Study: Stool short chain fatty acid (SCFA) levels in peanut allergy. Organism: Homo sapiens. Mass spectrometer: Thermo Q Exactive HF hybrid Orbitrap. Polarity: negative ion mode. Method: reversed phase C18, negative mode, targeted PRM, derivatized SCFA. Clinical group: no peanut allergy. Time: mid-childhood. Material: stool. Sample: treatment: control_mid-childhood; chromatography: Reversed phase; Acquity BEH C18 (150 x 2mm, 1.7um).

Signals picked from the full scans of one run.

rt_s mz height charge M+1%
507 479.1327 8.2e3 - -
507 238.0463 6.8e3 - -
507 344.1249 6.7e3 - -
507 386.8617 5.9e3 - -
507 306.0727 1.9e4 - -
507 347.1072 6.9e3 - -
508 165.8932 1.3e4 - -
508 299.1317 8.7e3 - -
508 280.0934 8.0e3 - -
508 242.8744 1.0e4 - -
508 390.9009 8.2e3 - -
508 237.8969 7.5e3 - -
508 426.8476 7.4e3 - -
508 168.9478 6.7e3 - -
508 321.1913 5.9e3 - -
508 450.1665 8.7e3 - -
508 338.0723 6.2e3 - -
508 371.1164 6.2e3 - -
508 187.0601 6.0e3 - -
508 239.0530 5.9e3 - -
508 318.9516 5.9e3 - -
508 310.8617 5.9e3 - -
509 327.9734 7.6e3 - -
509 267.8863 6.6e3 - -
509 177.9045 6.5e3 - -
509 337.8884 6.5e3 - -
509 336.0752 1.4e4 - -
509 197.0809 8.3e3 - -
509 167.8355 9.7e3 - -
510 444.8904 7.3e3 - -
510 214.1440 6.8e3 - -
510 312.9348 7.3e3 - -
510 464.8778 6.5e3 - -
510 387.8756 6.2e3 - -
511 293.8844 1.6e4 - -
511 307.1406 6.7e3 - -
511 459.8837 6.2e3 - -
511 294.1092 1.9e4 - -
511 331.1546 1.5e4 - -
511 243.1595 9.3e3 - -
511 357.1545 5.8e3 - -
511 199.8987 1.3e4 - -
511 201.0759 7.9e3 - -
511 339.9080 9.2e3 - -
511 183.9134 7.5e3 - -
511 297.0797 6.9e3 - -
511 351.9004 6.2e3 - -
511 237.9554 6.2e3 - -
512 239.0530 7.0e3 - -
512 373.1685 6.4e3 - -
512 174.9131 1.5e4 - -
512 187.0601 6.7e3 - -
512 298.1196 5.9e3 - -
512 218.9695 7.6e3 - -
512 413.1462 1.5e4 - -
512 160.9142 1.3e4 - -
512 181.9308 8.3e3 - -
512 295.8812 5.8e3 - -
513 299.0952 1.1e4 - -
513 170.8321 7.4e3 - -
513 470.1422 8.8e3 - -
513 202.9600 7.4e3 - -
514 297.1161 2.3e4 - -
514 255.1233 1.8e4 - -
514 386.8617 6.7e3 - -
514 366.9301 6.4e3 - -
514 234.1573 5.8e3 - -
514 241.1075 5.8e3 - -
515 156.0654 6.7e3 - -
515 236.9784 6.4e3 - -
515 198.9217 6.4e3 - -
515 174.9959 1.6e4 - -
515 301.9177 1.3e4 - -
515 266.9940 6.1e3 - -
515 213.0144 6.1e3 - -
515 256.8944 6.1e3 - -
515 225.9149 6.8e3 - -
515 215.0665 5.9e3 - -
515 390.8738 9.3e3 - -
515 313.8800 5.9e3 - -
515 279.9542 5.8e3 - -
516 164.0453 6.0e3 - -
516 396.8812 6.8e3 - -
516 241.8819 1.3e4 - -
516 180.9287 9.8e3 - -
516 174.0009 8.5e3 - -
516 463.1215 7.8e3 - -
516 173.0444 6.5e3 - -
517 353.1423 1.8e4 - -
517 316.9054 1.1e4 - -
517 185.0421 8.7e3 - -
517 189.9201 5.9e3 - -
517 371.1166 9.3e3 - -
517 197.9221 6.6e3 - -
517 290.0390 1.7e4 - -
517 327.9733 7.2e3 - -
517 175.0600 6.9e3 - -
517 433.8359 5.8e3 - -
517 369.1371 7.6e3 - -
518 174.9965 1.4e4 - -
